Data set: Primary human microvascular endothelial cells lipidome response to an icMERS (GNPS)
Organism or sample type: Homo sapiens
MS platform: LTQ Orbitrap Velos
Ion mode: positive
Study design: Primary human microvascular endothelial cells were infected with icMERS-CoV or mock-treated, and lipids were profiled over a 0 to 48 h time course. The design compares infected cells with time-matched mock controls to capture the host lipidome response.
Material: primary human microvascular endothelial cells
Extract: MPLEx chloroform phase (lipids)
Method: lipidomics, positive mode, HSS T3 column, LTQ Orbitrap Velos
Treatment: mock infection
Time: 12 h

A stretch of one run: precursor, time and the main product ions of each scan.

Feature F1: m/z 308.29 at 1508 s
111.105 1080 / 125.139 1087 / 152.128 904
164.123 1192 / 166.165 1300 / 178.223 1422
192.154 1627 / 194.216 1562 / 206.186 2888
220.165 2353 / 234.198 1345 / 273.291 939
290.305 9999 / 291.348 2817

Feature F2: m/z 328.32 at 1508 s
95.085 78 / 97.100 75 / 109.101 88
111.117 95 / 123.116 72 / 267.267 921
268.299 488 / 282.314 631 / 286.309 249
310.309 2297 / 311.293 442 / 328.320 9999

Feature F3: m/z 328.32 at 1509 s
267.273 1111 / 268.278 364 / 282.257 1666
293.266 674 / 300.288 381 / 310.322 9999
311.277 1676

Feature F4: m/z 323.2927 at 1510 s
95.085 3003 / 97.101 1874 / 109.101 4929
113.059 6220 / 123.116 4555 / 127.075 1929
137.096 2313 / 137.132 3979 / 151.148 3735
155.106 2780 / 165.163 1926 / 277.288 1980
305.283 3418 / 323.293 9999

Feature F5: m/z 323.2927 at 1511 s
137.135 1099 / 151.152 1016 / 169.135 1118
183.177 1213 / 197.159 1496 / 211.191 1296
225.207 1423 / 239.207 1964 / 249.275 1357
253.238 1110 / 267.246 1105 / 277.315 3244
287.260 1568 / 305.302 9999

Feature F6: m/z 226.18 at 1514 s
163.162 372 / 173.160 3149 / 191.158 3496
208.165 9999 / 209.154 5649

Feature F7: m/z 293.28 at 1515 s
95.108 862 / 109.082 1300 / 123.122 1753
125.124 796 / 137.128 963 / 151.132 961
163.204 759 / 165.163 884 / 167.159 3288
177.167 940 / 179.171 839 / 191.217 3791
235.278 1185 / 275.292 9999

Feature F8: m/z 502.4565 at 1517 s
140.092 814 / 251.186 363 / 363.341 4765
390.361 9999

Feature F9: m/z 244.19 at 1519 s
95.085 588 / 97.101 1609 / 107.085 747
111.080 490 / 111.116 406 / 121.101 963
125.096 421 / 163.148 8793 / 181.158 9999
198.185 1603 / 209.153 437 / 227.163 5571
244.190 2077

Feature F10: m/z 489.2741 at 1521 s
359.251 633 / 415.213 1471 / 433.247 9999
433.864 316 / 471.349 5424

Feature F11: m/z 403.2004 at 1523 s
123.099 393 / 149.128 392 / 217.149 741
263.283 363 / 277.166 399 / 281.341 364
291.100 447 / 300.209 362 / 329.289 578
347.140 9999 / 348.187 388 / 357.160 544
384.372 606 / 385.323 5351

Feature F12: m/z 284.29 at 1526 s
157.171 314 / 227.249 315 / 248.286 5694
249.270 2680 / 266.297 9999 / 267.276 5329

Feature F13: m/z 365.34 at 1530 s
95.085 4594 / 97.101 2072 / 109.101 7818
111.116 2178 / 121.101 1855 / 123.116 9999
135.117 1566 / 137.132 3402 / 151.148 3989
163.148 1700 / 165.163 2400 / 307.298 3296
323.330 3293 / 347.329 2272

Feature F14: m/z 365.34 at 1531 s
95.108 465 / 109.102 1301 / 123.130 1920
137.128 565 / 151.158 993 / 165.163 799
191.231 523 / 205.260 645 / 307.370 2193
309.283 727 / 323.378 459 / 329.321 1511
347.380 9999 / 348.303 546

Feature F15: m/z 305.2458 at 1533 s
95.085 512 / 109.101 789 / 123.116 485
135.080 4284 / 147.080 844 / 149.096 1473
151.075 4533 / 161.096 1045 / 165.090 3567
175.111 5761 / 179.106 503 / 189.127 594
203.142 962 / 305.246 9999

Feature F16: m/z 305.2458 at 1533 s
109.097 600 / 135.069 3728 / 139.130 659
149.086 2246 / 151.093 2539 / 163.135 1254
165.100 2895 / 175.121 9999 / 177.152 1700
189.149 558 / 203.148 1750 / 217.135 969
231.171 1016 / 287.254 7914

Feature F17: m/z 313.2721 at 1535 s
81.077 2151 / 95.099 2223 / 97.114 1360
109.090 2914 / 123.105 2236 / 125.108 812
151.161 799 / 221.184 847 / 239.229 6538
255.275 905 / 257.248 9628 / 267.311 896
281.235 1016 / 295.272 9999

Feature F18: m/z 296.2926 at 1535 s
95.085 2712 / 97.101 2272 / 107.085 912
109.101 2451 / 111.116 1597 / 121.101 1125
123.116 1643 / 135.116 1482 / 137.132 762
139.111 790 / 149.132 1153 / 163.147 814
279.267 4047 / 296.294 9999

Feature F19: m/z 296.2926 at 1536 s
123.057 513 / 137.152 388 / 153.170 370
157.142 496 / 165.179 430 / 171.185 504
185.147 725 / 213.239 1140 / 227.205 934
241.218 1269 / 251.178 404 / 255.178 632
261.291 2241 / 279.262 9999

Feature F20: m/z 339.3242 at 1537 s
241.922 338 / 266.283 329 / 267.308 424
280.294 1384 / 282.315 389 / 283.337 330
284.273 691 / 298.288 5414 / 304.289 1017
305.345 415 / 309.250 817 / 312.319 2783
322.309 9999 / 323.385 1269

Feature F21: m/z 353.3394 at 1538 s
95.085 4580 / 97.101 5800 / 109.101 9208
111.116 5995 / 123.116 9638 / 127.111 2741
135.116 1783 / 137.132 5556 / 149.132 3701
151.148 9999 / 165.163 3308 / 191.179 3947
193.195 1848 / 335.329 1725

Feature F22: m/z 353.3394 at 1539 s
97.085 782 / 109.109 2229 / 111.095 1053
123.145 2333 / 127.107 712 / 137.107 1365
151.140 4953 / 165.190 2090 / 191.189 2106
233.229 1227 / 293.242 1174 / 317.324 4458
335.340 9999 / 353.335 2024

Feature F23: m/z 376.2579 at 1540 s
149.165 696 / 235.191 584 / 236.215 3801
249.163 616 / 250.218 7681 / 264.176 652
292.283 1024 / 293.247 2416 / 302.319 1156
320.379 777 / 340.316 677 / 357.436 2402
358.365 9999 / 359.374 1841

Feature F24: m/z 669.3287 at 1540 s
181.025 953 / 245.093 333 / 301.155 850
313.119 704 / 369.181 7128 / 501.142 369
557.204 3608 / 613.266 9999 / 669.329 4204

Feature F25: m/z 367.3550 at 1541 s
95.085 4265 / 97.101 4484 / 109.101 6161
111.116 4624 / 123.116 9999 / 125.132 1744
137.132 4199 / 149.132 1686 / 151.148 3449
163.148 1950 / 165.163 2099 / 205.194 1383
255.136 1357 / 311.216 4148

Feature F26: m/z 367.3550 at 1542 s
95.100 833 / 109.112 1207 / 123.112 2553
125.168 776 / 137.132 1067 / 151.148 1265
165.203 1186 / 193.234 1031 / 207.197 878
293.282 804 / 307.344 824 / 311.247 3776
331.411 2367 / 349.350 9999

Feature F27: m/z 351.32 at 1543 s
95.111 625 / 109.117 1666 / 123.111 1067
137.143 764 / 151.095 1113 / 207.172 899
225.165 682 / 267.281 608 / 293.269 7104
295.210 856 / 309.333 1183 / 315.350 1321
333.321 9999 / 334.330 911

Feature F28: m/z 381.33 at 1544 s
99.082 320 / 123.119 324 / 137.106 408
325.285 1870 / 335.305 4079 / 345.322 682
363.320 9999 / 364.328 400

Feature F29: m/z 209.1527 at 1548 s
81.102 507 / 107.133 320 / 111.123 351
125.157 422 / 131.173 305 / 147.111 313
149.047 2702 / 151.122 348 / 153.112 638
166.161 396 / 167.092 1465 / 173.159 5043
191.135 9999 / 192.175 804

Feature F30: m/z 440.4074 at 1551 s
141.124 473 / 356.252 1074 / 380.401 865
382.374 1041 / 384.294 2693 / 385.269 9999
387.408 762 / 394.428 692 / 395.328 1196
405.396 3178 / 408.403 739 / 412.426 463
422.418 9521 / 423.361 5073

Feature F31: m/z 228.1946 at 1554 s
95.085 5312 / 97.101 1739 / 109.101 5390
111.080 945 / 119.085 1256 / 133.101 1761
137.096 936 / 147.116 1113 / 151.148 1279
175.147 9999 / 193.158 5610 / 210.185 5878
211.169 2617 / 228.195 5307

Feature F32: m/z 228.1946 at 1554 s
97.124 346 / 175.166 3974 / 193.133 8393
210.237 1616 / 211.136 9999

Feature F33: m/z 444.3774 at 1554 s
123.117 2130 / 195.926 1875 / 300.325 5536
317.172 1807 / 388.212 9999 / 406.419 2014
426.432 3064 / 440.389 1770

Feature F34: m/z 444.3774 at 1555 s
223.157 2432 / 224.151 2697 / 300.317 3000
318.317 1747 / 345.220 2275 / 384.331 1116
386.318 1518 / 387.309 1506 / 388.252 7607
389.240 1907 / 409.401 1127 / 426.423 9999
427.373 7244 / 436.056 942

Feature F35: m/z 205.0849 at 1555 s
109.146 601 / 123.118 709 / 149.042 9999
159.188 315 / 188.217 429

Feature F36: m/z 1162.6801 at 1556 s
485.341 1187 / 779.833 806 / 844.718 942
877.722 1439 / 890.632 1250 / 947.726 1000
973.435 1221 / 1002.619 1308 / 1007.274 1194
1114.893 707 / 1128.088 1122 / 1144.234 908
1145.094 2162 / 1145.827 9999

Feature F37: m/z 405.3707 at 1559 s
95.085 719 / 109.101 1200 / 111.116 554
121.101 515 / 123.116 1174 / 137.096 1285
137.132 682 / 139.111 667 / 151.148 590
163.148 459 / 179.143 459 / 348.144 446
387.361 814 / 405.370 9999

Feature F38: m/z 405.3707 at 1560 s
109.110 721 / 123.121 682 / 137.081 663
151.147 700 / 191.174 547 / 195.197 684
235.221 641 / 319.252 556 / 347.380 796
349.268 1080 / 361.361 523 / 363.332 529
369.408 594 / 387.368 9999

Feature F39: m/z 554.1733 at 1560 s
97.101 478 / 99.044 390 / 117.091 402
133.085 5952 / 136.052 532 / 155.070 396
177.112 1708 / 184.071 478 / 311.293 9999
327.199 417 / 433.402 515 / 449.397 411
498.314 371 / 522.411 915

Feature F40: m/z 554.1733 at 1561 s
311.338 1898 / 442.475 362 / 491.560 566
496.571 399 / 498.429 323 / 518.468 450
519.460 639 / 535.503 666 / 536.544 2184
537.500 9999 / 545.873 7221 / 546.497 1108

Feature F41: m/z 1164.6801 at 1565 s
310.179 1908 / 337.288 2099 / 458.526 1554
712.868 1868 / 811.723 1656 / 872.764 2547
888.555 1644 / 1030.720 2032 / 1038.815 1661
1121.556 2193 / 1128.541 2560 / 1129.941 2552
1147.652 9999 / 1148.384 2005

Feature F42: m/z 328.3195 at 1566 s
95.085 820 / 97.101 799 / 109.101 728
111.116 350 / 123.117 387 / 137.132 228
156.174 277 / 212.237 384 / 267.267 842
268.299 373 / 298.309 235 / 310.310 4494
311.293 7309 / 328.321 9999

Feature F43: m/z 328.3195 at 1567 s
293.254 398 / 300.358 316 / 310.336 6137
311.301 9999

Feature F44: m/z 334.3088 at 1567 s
95.085 2101 / 109.101 1592 / 123.116 1979
124.112 1127 / 141.127 3191 / 166.159 2029
169.158 1412 / 180.174 8993 / 190.158 1102
208.169 3440 / 226.180 1589 / 236.200 2229
316.299 2395 / 334.309 9999

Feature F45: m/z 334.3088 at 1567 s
123.084 489 / 141.114 1083 / 180.178 1371
192.176 471 / 194.150 941 / 208.165 6132
226.208 471 / 236.173 573 / 246.281 615
248.261 573 / 260.239 563 / 316.293 9999
317.277 448 / 334.314 481

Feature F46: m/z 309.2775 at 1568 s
95.085 3049 / 97.101 1423 / 109.101 3513
111.116 994 / 113.059 1533 / 123.116 3166
137.096 954 / 137.132 3120 / 151.148 1141
165.127 954 / 165.163 1117 / 183.137 1521
291.268 1333 / 309.277 9999

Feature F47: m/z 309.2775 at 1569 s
109.119 688 / 123.127 771 / 137.162 740
165.195 1875 / 179.161 1147 / 183.176 1063
193.204 680 / 207.168 1037 / 211.176 712
225.201 1125 / 239.187 637 / 263.274 1632
273.268 1434 / 291.278 9999

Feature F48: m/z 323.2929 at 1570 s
95.085 4863 / 109.101 7807 / 113.059 9511
123.080 3276 / 123.116 7738 / 127.075 2981
137.096 3672 / 137.132 6899 / 151.148 5414
155.106 4013 / 165.163 2993 / 277.288 2922
305.283 4636 / 323.293 9999

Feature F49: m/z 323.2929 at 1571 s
165.191 1025 / 169.150 1218 / 179.213 1030
183.183 1382 / 197.179 1658 / 211.191 1421
225.212 1654 / 239.233 2337 / 249.241 1385
253.237 1305 / 267.273 1174 / 277.307 3610
287.286 1157 / 305.294 9999

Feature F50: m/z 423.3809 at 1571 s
95.085 1926 / 97.101 1766 / 109.101 5146
111.080 1102 / 111.116 1756 / 123.116 3608
137.132 2010 / 139.111 1055 / 149.132 1310
151.148 3772 / 163.148 1608 / 191.179 1233
387.361 2070 / 405.371 9999

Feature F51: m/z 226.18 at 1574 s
173.164 3071 / 191.174 3147 / 208.228 9999
209.187 5400

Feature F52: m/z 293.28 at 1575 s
95.120 784 / 109.119 1153 / 111.091 698
123.143 1708 / 125.124 1017 / 137.128 943
149.135 801 / 165.181 1026 / 167.141 3186
179.179 761 / 191.184 3537 / 209.173 725
235.284 907 / 275.289 9999

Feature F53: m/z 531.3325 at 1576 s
109.101 410 / 140.107 2051 / 265.177 1122
309.161 594 / 377.301 1066 / 404.275 1095
419.197 679 / 419.299 9999 / 473.397 742
475.259 3615

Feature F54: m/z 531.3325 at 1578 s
377.280 396 / 419.264 9999 / 419.918 393
457.363 349 / 471.370 587 / 473.377 1193
475.231 6293 / 485.398 333 / 495.482 566
512.518 377 / 513.418 3579 / 514.256 750

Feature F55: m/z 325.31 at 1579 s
95.085 818 / 97.101 749 / 109.101 1189
111.116 749 / 121.101 457 / 123.116 1047
129.091 372 / 137.132 702 / 149.132 618
151.148 492 / 163.147 414 / 289.288 615
307.299 790 / 325.308 9999

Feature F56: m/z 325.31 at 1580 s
109.125 697 / 111.103 695 / 123.126 1286
137.113 1011 / 149.111 671 / 165.163 737
181.173 669 / 191.211 904 / 205.251 587
283.253 780 / 289.277 3027 / 307.301 9999
308.315 960 / 325.309 979

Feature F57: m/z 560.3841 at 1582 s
419.419 4544 / 447.355 2556 / 448.316 1381
473.404 3811 / 500.464 1217 / 501.402 4859
502.504 1338 / 504.342 1224 / 515.341 9151
524.351 1600 / 525.391 2172 / 541.654 1474
542.498 9999 / 543.442 7173

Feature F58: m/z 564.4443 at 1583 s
309.264 1852 / 545.947 327 / 546.724 1401
547.436 9999

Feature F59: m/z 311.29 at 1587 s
95.125 784 / 97.116 1054 / 109.099 1126
111.105 846 / 123.098 1439 / 125.116 737
137.125 682 / 149.114 1688 / 151.132 1037
165.187 848 / 167.145 1146 / 191.181 2389
275.265 5034 / 293.276 9999

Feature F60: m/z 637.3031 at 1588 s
309.310 305 / 581.285 9999 / 628.979 1699

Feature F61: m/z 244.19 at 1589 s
95.085 875 / 97.064 424 / 97.101 2680
107.085 1113 / 111.080 699 / 111.116 458
121.101 1660 / 125.096 495 / 163.148 9867
181.158 9999 / 198.185 1394 / 209.153 501
227.163 3530 / 244.191 815

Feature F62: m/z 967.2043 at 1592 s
283.188 1426 / 495.396 2176 / 593.303 2571
683.518 1142 / 828.610 1907 / 855.862 1207
881.656 1330 / 893.716 1196 / 894.804 1339
905.373 1363 / 912.848 1221 / 931.699 1246
948.816 4599 / 949.851 9999

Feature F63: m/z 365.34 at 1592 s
95.085 4142 / 97.101 2267 / 109.101 7236
111.116 2628 / 121.101 1421 / 123.116 9999
135.116 1615 / 137.132 3818 / 149.132 1760
151.148 3365 / 165.163 1787 / 307.298 4236
323.330 3453 / 347.329 2092

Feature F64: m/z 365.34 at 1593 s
95.124 461 / 123.112 2069 / 137.149 671
151.157 1050 / 165.178 818 / 253.263 451
297.157 1039 / 305.358 481 / 307.333 2851
309.270 898 / 323.349 516 / 329.354 1750
347.367 9999 / 365.336 1991

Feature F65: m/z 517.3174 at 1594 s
249.300 462 / 377.207 677 / 405.404 790
415.428 837 / 443.354 1413 / 457.508 754
459.400 1455 / 460.416 814 / 461.356 4541
471.475 1152 / 481.427 1701 / 487.447 526
499.424 9999 / 500.438 1404

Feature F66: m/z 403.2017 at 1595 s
149.117 381 / 189.149 385 / 217.107 1550
263.281 329 / 291.124 615 / 300.320 416
329.290 565 / 345.233 503 / 347.118 9999
357.348 632 / 367.374 530 / 384.419 1044
385.334 8173 / 386.287 401

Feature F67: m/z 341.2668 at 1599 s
97.132 770 / 109.107 763 / 116.970 1671
123.139 607 / 229.205 3161 / 253.196 521
267.279 6318 / 281.267 3371 / 285.332 3388
296.322 1220 / 299.304 4189 / 305.281 667
313.272 1174 / 323.309 9999

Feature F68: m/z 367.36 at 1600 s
95.089 1022 / 109.088 1551 / 123.121 3091
125.142 839 / 137.126 1423 / 151.171 2073
165.151 1389 / 193.149 959 / 205.221 757
207.228 1063 / 311.252 1063 / 331.391 2707
340.385 844 / 349.374 9999

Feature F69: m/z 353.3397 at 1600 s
95.085 4482 / 97.101 5551 / 109.101 9999
111.116 6015 / 123.116 9408 / 135.116 2361
137.132 4958 / 149.132 3571 / 151.148 6425
163.147 2068 / 165.163 3037 / 191.179 3645
335.329 2827 / 353.342 3776

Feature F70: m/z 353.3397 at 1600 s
109.080 1438 / 111.089 802 / 123.137 1277
137.125 1041 / 151.121 1429 / 165.146 971
191.191 1344 / 193.168 1047 / 233.233 1019
293.240 778 / 309.313 1085 / 317.280 2968
335.323 9999 / 353.343 1379

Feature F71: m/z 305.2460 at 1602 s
135.041 3889 / 149.078 2651 / 151.059 1972
163.166 1339 / 165.193 3142 / 175.099 6274
177.143 2257 / 179.163 895 / 203.112 1709
217.248 886 / 249.150 862 / 263.116 984
287.284 9999 / 305.248 2641

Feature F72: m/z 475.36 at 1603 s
418.211 991 / 419.211 3137 / 457.347 1433
458.300 9999

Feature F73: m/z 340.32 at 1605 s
265.328 452 / 266.310 448 / 268.272 357
275.955 369 / 283.263 509 / 298.302 5924
322.366 9999

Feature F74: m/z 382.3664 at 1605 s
340.356 1550 / 354.372 6596 / 364.328 244
382.367 9999

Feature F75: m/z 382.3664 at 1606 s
326.365 782 / 336.410 922 / 340.404 1467
354.433 9999 / 355.088 490 / 364.363 3257
365.364 437

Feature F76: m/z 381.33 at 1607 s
111.143 405 / 123.103 499 / 137.125 714
151.150 640 / 177.204 302 / 195.244 361
237.287 345 / 279.296 363 / 307.345 366
325.301 3376 / 335.370 4323 / 345.345 1262
363.391 9999

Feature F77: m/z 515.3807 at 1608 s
347.139 379 / 347.291 342 / 385.192 368
403.202 1922 / 403.303 368 / 441.254 3579
459.264 9999 / 497.314 354

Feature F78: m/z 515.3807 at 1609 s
403.242 942 / 441.252 1623 / 457.466 322
459.268 9999 / 496.777 442 / 497.428 2812
498.317 709

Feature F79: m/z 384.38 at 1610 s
284.313 371 / 324.363 400 / 356.418 597
366.394 9999 / 367.328 1079

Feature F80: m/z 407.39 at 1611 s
109.099 660 / 123.110 1378 / 165.120 518
267.196 445 / 295.130 583 / 347.388 443
349.278 734 / 351.256 840 / 361.402 525
365.302 509 / 371.359 1163 / 389.314 9999
390.344 745 / 407.385 1846

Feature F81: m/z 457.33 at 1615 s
195.104 1858 / 331.154 9999 / 401.201 2737
439.296 1379 / 440.420 404

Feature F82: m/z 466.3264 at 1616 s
294.353 346 / 312.379 3027 / 423.309 367
448.365 9999 / 449.378 1437

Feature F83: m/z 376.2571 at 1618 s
193.163 635 / 207.070 733 / 235.200 748
236.253 2893 / 250.201 5404 / 278.246 571
292.218 843 / 293.211 1550 / 302.181 744
320.259 633 / 340.292 588 / 357.389 2227
358.320 9999 / 359.224 1728

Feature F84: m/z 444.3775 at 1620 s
223.238 1324 / 224.216 1537 / 257.231 784
318.191 1332 / 345.306 2209 / 371.370 1074
384.268 1131 / 386.426 2146 / 388.377 1715
408.401 1178 / 409.349 1093 / 426.392 9124
427.323 9999 / 435.920 1206

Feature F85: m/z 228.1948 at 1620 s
95.085 5141 / 97.101 1788 / 109.101 4787
119.085 1317 / 123.116 895 / 133.101 1819
137.096 1008 / 147.116 1238 / 151.148 1422
175.147 9999 / 193.158 5546 / 210.185 5576
211.169 2719 / 228.195 5024

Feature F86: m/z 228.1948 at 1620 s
97.060 347 / 151.125 317 / 175.175 3899
193.161 8969 / 210.261 1300 / 211.143 9999

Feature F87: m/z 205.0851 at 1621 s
95.105 332 / 121.085 1265 / 123.150 627
135.105 7577 / 147.062 303 / 149.157 9999
177.155 526 / 187.226 1593

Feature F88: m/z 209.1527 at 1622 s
93.069 345 / 95.085 1407 / 97.064 303
100.112 338 / 107.085 814 / 109.101 475
131.085 488 / 147.116 379 / 149.023 341
149.132 1105 / 163.148 688 / 173.132 1832
191.142 1507 / 209.153 9999

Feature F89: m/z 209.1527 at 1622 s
81.061 829 / 95.116 945 / 109.147 471
111.089 432 / 125.085 500 / 133.055 439
147.096 582 / 149.083 2462 / 163.139 1933
166.209 446 / 167.040 930 / 173.148 6840
191.141 9999 / 192.177 1152

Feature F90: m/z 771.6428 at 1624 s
284.310 1695 / 433.227 2212 / 459.310 2307
599.753 1748 / 653.454 1714 / 659.744 3506
692.862 1682 / 711.535 2746 / 713.625 3047
727.606 1716 / 729.703 1714 / 736.602 9999
753.750 8310 / 754.711 3581

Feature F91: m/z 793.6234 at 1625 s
337.316 1646 / 408.302 5547 / 608.610 3904
717.555 2054 / 733.664 2558 / 735.594 2794
737.612 1769 / 757.616 1906 / 761.902 1957
768.572 2143 / 775.712 9999 / 776.726 7782
784.310 2464 / 785.206 2032
